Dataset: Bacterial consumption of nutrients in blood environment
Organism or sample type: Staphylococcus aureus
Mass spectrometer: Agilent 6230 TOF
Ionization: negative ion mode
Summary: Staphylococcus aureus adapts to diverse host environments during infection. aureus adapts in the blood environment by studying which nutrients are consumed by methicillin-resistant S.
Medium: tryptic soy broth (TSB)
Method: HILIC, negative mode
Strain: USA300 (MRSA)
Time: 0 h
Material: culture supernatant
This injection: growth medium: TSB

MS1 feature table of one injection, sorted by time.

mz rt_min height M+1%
136.865 15.97 6.8e3 -
1021.624 15.98 9.1e3 -
222.883 15.98 6.8e3 -
346.894 16.00 6.3e3 -
296.907 16.02 1.2e4 -
266.806 16.03 6.3e3 -
90.132 16.07 1.2e4 -
230.951 16.07 8.1e3 -
357.019 16.08 8.1e3 -
209.972 16.18 2.6e4 -
296.904 16.22 9.9e3 -
237.956 16.28 6.7e3 -
237.954 16.37 7.1e3 -
209.932 16.38 1.3e4 -
137.007 16.40 6.5e3 -
414.972 16.47 1.0e4 -
357.014 16.47 8.8e3 -
90.139 16.50 1.2e4 -
239.829 16.50 8.4e3 -
164.934 16.52 9.4e3 -
357.020 16.53 7.8e3 -
1037.997 16.60 8.5e3 -
154.894 16.62 9.4e3 -
237.954 16.62 6.9e3 -
90.133 16.72 1.3e4 -
296.902 16.72 9.5e3 -
1022.804 16.73 6.6e3 -
237.952 16.82 7.7e3 -
209.971 16.83 2.6e4 -
164.932 16.83 1.0e4 -
1037.997 16.83 7.8e3 -
1021.659 16.85 8.7e3 -
296.901 16.92 1.0e4 -
197.026 16.92 7.1e3 -
90.134 16.95 1.2e4 -
240.955 17.03 1.1e4 -
154.893 17.12 8.0e3 -
1022.782 17.15 7.3e3 -
209.932 17.18 1.3e4 -
111.865 17.22 9.4e3 -
